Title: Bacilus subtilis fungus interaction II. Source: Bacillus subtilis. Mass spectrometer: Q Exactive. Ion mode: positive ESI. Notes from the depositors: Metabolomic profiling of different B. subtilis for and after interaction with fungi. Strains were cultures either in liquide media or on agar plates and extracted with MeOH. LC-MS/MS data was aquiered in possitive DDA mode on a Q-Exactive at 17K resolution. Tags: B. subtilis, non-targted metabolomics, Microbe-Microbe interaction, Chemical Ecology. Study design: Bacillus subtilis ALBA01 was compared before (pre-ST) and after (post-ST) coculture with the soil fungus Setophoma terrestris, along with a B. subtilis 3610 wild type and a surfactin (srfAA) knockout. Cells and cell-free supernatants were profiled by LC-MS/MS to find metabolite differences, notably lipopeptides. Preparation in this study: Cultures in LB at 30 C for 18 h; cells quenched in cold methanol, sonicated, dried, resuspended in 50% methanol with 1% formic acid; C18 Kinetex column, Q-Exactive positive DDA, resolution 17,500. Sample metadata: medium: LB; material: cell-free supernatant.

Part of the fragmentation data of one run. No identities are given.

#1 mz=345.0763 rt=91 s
strong (>30%): 317.081 335.091
medium (5-30%): 345.076
weak (<5%): 299.070

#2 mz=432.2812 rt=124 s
strong (>30%): 89.060 133.086
medium (5-30%): 177.112 415.254

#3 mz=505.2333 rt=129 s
strong (>30%): 313.107 331.118
medium (5-30%): 84.960 285.112 303.122 295.096
weak (<5%): 102.970 336.124 89.060

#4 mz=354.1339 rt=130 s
strong (>30%): 313.106 331.118 84.960
medium (5-30%): 285.112 303.123 295.097

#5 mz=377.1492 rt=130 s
strong (>30%): 313.107 331.118
medium (5-30%): 84.960 285.112 303.123 295.096
weak (<5%): 336.124

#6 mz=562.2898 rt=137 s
strong (>30%): 229.155
medium (5-30%): 104.053 185.092 360.196
weak (<5%): 316.133 203.103

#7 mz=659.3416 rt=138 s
strong (>30%): 245.113
medium (5-30%): 217.134 489.235

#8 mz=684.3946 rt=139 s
strong (>30%): 230.114 243.134 86.097 215.140
medium (5-30%): 356.219 213.088 133.061 455.287 213.160

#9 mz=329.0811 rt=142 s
strong (>30%): 301.086 319.097
medium (5-30%): 329.081 283.075
weak (<5%): 324.102

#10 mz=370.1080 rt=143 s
strong (>30%): 301.086 319.097 329.081
medium (5-30%): 347.092 283.075

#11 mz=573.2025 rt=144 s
strong (>30%): 301.086 329.081 319.097
medium (5-30%): 347.092 283.075 527.200

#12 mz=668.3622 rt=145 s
strong (>30%): 229.155 212.103 440.252
medium (5-30%): 167.082 184.108 195.077 201.124 309.144

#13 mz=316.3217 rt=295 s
strong (>30%): 316.321
medium (5-30%): 106.086 88.076
weak (<5%): 85.101

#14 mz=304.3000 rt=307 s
strong (>30%): 304.300 91.054
medium (5-30%): 212.238

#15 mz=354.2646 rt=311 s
strong (>30%): 182.118 200.128 312.253 242.139 224.129 354.265
medium (5-30%): 165.091 294.242 183.102 136.112 109.101 137.096 196.134 154.123

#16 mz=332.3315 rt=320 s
strong (>30%): 332.331 91.054
medium (5-30%): 240.269

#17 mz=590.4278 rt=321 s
strong (>30%): 89.060 133.086 291.231 247.205
medium (5-30%): 85.101 121.065 165.091 177.113 573.400 87.044 147.080 335.259 447.348
weak (<5%): 447.258

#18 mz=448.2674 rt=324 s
strong (>30%): 448.267
medium (5-30%): 388.247 332.182 236.128 254.139
weak (<5%): 190.123 192.186 161.910 158.113 104.003 89.093

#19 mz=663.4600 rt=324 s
strong (>30%): 495.267 663.469 439.204 551.329 383.140
medium (5-30%): 607.394 327.078

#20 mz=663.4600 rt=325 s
strong (>30%): 663.466 495.267 439.204
medium (5-30%): 383.142 551.328 327.079 607.389
weak (<5%): 495.336

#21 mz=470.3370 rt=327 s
strong (>30%): 443.325 470.336
medium (5-30%): 260.126

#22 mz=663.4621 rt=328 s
strong (>30%): 663.467 495.267
medium (5-30%): 551.328 439.204 383.142 607.390 327.079

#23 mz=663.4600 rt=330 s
strong (>30%): 663.467 495.267
medium (5-30%): 551.329 439.203 383.142 607.392 327.078

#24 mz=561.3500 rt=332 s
strong (>30%): 561.352 501.330
medium (5-30%): 479.350 307.201 367.223 283.165
weak (<5%): 241.155 269.148 223.145 345.217 389.211 236.986 515.997 223.769

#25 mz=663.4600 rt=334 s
strong (>30%): 495.266 663.467 439.203 551.329 383.141
medium (5-30%): 607.393 327.078

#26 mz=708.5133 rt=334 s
strong (>30%): 495.267 607.392 439.203 551.329 663.452 383.141
medium (5-30%): 327.076

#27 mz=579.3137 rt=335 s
strong (>30%): 579.313 209.081
medium (5-30%): 251.091 519.292 233.081 205.086
weak (<5%): 269.101 181.087 191.071 88.884

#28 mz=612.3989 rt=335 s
strong (>30%): 612.399
medium (5-30%): 552.377 334.213 440.252 356.195
weak (<5%): 288.207 468.316 179.118 316.202 357.177 278.932 364.053

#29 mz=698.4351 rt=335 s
strong (>30%): 698.434
medium (5-30%): 638.410 360.227 578.394 576.206 637.473 429.340

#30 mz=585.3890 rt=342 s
strong (>30%): 421.256 585.390
medium (5-30%): 171.065 317.186 335.194 205.170 361.235 153.055
